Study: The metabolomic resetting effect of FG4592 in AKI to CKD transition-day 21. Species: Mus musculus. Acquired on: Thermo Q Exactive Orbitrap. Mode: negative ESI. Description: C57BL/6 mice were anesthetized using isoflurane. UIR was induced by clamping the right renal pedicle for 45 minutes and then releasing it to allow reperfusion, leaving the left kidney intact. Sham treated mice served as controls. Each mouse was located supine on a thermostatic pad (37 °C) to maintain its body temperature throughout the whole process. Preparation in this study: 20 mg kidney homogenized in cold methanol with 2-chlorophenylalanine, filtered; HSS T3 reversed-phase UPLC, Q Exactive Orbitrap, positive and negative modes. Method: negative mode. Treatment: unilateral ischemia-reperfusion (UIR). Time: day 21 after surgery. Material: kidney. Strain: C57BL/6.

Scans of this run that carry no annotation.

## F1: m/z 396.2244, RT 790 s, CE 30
Product m/z,rel_int
311.1700,8
277.1800,4
203.1751,2
131.0340,2
130.0667,2
124.0147,2
61.9868,100
59.0122,13

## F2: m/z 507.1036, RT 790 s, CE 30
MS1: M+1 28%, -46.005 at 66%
Product m/z,rel_int
462.0985,7
461.0985,30
347.0101,2
329.0008,2
280.2370,3
279.2332,100
227.0322,4
152.9946,16

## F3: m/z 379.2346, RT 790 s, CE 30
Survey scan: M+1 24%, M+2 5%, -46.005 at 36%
Product m/z,rel_int
334.2303,15
333.2291,100
276.1529,3
275.1510,24

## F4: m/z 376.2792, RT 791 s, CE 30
Product m/z,rel_int
345.1912,99
204.1715,100
94.9789,93
79.9209,81
65.0624,76

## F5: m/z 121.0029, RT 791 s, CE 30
Product m/z,rel_int
121.0033,31
94.0282,74
93.0329,4
89.9153,3
73.0813,3
66.0332,3
65.9969,100
61.9866,13

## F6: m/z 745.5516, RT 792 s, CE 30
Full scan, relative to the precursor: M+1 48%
Product m/z,rel_int
686.5333,19
685.5300,100
279.2331,3
168.0421,100
78.9575,30

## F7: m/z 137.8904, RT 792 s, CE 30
Product m/z,rel_int
137.8904,100
123.0309,6
111.0072,3
110.0061,5
109.0029,56
99.9242,11
95.0232,5
94.0362,6
94.0283,11
93.0439,6
93.0330,45
68.0122,2
65.9969,9

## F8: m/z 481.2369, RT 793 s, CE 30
Product m/z,rel_int
284.2681,26
283.2646,54
256.2365,17
255.2333,57
224.0686,6
196.0373,9
171.0055,3
152.9946,100
96.9678,3
78.9576,13
78.9170,7
61.9868,17

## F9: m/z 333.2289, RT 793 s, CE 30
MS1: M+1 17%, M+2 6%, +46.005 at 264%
Product m/z,rel_int
333.2292,98
276.1528,11
275.1510,100

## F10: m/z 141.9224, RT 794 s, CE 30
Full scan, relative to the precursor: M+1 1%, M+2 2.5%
Product m/z,rel_int
141.9225,13
109.9326,11
100.9244,8
99.9243,100

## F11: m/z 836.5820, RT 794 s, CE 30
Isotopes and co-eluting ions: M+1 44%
Product m/z,rel_int
467.3337,5
466.3307,49
448.3204,19
328.2367,11
327.2332,100
303.2316,7
284.2710,23
284.2458,5
283.2661,28
283.2432,58
229.1963,15
152.9946,31
78.9573,15
59.0121,6

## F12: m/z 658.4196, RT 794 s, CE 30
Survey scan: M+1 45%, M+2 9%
Product m/z,rel_int
658.4216,42
374.1721,100
357.1458,59
330.1830,21
313.1562,16
283.2397,87
277.1557,41
233.1657,21
209.0926,58
166.0863,17
165.1021,17
164.0707,76
96.0071,18
61.9868,22

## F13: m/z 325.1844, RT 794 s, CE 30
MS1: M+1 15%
Product m/z,rel_int
325.1846,100
298.0209,1
232.2464,1
183.0113,1
177.0318,1
63.9071,1
59.0121,1

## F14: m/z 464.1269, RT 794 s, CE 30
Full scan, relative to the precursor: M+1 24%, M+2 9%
Product m/z,rel_int
403.2606,2
267.2696,8
196.0373,22
140.0105,12
78.9574,8
61.9868,100

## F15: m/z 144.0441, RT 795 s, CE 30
Product m/z,rel_int
144.0443,38
116.9274,4
115.9193,100
101.9287,3
101.9228,22
101.0594,2
100.9321,6
100.9245,8
100.0752,4
99.9244,9
83.0486,2
74.0231,3

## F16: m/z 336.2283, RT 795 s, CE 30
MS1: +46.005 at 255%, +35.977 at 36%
Product m/z,rel_int
336.2297,35
279.1475,2
278.1505,27
277.1487,100
276.1521,12

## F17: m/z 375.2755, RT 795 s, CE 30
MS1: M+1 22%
Product m/z,rel_int
333.2269,60
124.4542,55
113.0254,64
92.6749,100
52.8508,51

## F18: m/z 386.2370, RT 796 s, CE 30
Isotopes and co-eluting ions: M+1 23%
Product m/z,rel_int
386.2379,100
295.6782,1
275.7123,2
179.0560,2
178.0050,1
139.9784,1
89.0224,2
79.9554,1

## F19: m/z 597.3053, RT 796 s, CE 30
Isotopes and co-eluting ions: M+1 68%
Product m/z,rel_int
597.3046,38
553.3998,6
417.2408,8
315.0488,34
311.2960,2
282.2513,9
281.2490,100
242.0152,2
241.0118,49
152.9946,68
116.9270,14
78.9575,7

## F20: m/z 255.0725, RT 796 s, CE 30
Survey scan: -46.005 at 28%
Product m/z,rel_int
238.0876,54
119.0489,65
59.0121,100

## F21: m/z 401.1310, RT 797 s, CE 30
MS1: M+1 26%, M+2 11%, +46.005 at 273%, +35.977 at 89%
Product m/z,rel_int
287.0450,4
270.0349,10
269.0344,100
251.0233,9

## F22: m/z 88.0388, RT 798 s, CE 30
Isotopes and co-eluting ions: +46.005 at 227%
Product m/z,rel_int
88.0388,100
71.0119,2
59.0122,4

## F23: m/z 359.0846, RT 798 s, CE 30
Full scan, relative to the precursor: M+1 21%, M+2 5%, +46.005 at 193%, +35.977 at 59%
Product m/z,rel_int
323.2058,3
287.0451,4
270.0355,9
269.0344,87
251.0237,7
244.9973,8
227.9866,10
226.9867,100
210.9552,7
208.9757,14
94.9787,2

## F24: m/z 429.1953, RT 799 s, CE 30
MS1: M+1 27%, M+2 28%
Product m/z,rel_int
172.9539,7
116.9272,6
116.9194,5
115.9193,100
100.9322,5
99.9242,2
74.0232,2

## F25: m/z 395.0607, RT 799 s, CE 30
Product m/z,rel_int
349.0103,3
277.1809,27
269.0338,5
259.1691,2
226.9852,5
177.0757,16
147.0645,10
135.0648,13
61.9868,25
59.0123,100

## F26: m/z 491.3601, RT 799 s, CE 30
Product m/z,rel_int
434.2653,18
433.2635,100

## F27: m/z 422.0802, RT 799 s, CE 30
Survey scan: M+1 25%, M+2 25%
Product m/z,rel_int
205.1592,19
61.9868,100

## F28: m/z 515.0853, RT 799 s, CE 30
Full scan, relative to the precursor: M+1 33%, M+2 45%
Product m/z,rel_int
462.0994,4
461.0984,17
383.1216,4
365.0207,3
348.0114,13
347.0115,100
112.9841,25
68.9941,8

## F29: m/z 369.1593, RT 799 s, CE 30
Product m/z,rel_int
360.1501,85
323.1549,100
220.2580,72
193.0981,79
161.8730,69
78.0361,71

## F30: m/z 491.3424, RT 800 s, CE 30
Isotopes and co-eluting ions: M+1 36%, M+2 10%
Product m/z,rel_int
434.2654,19
433.2637,100
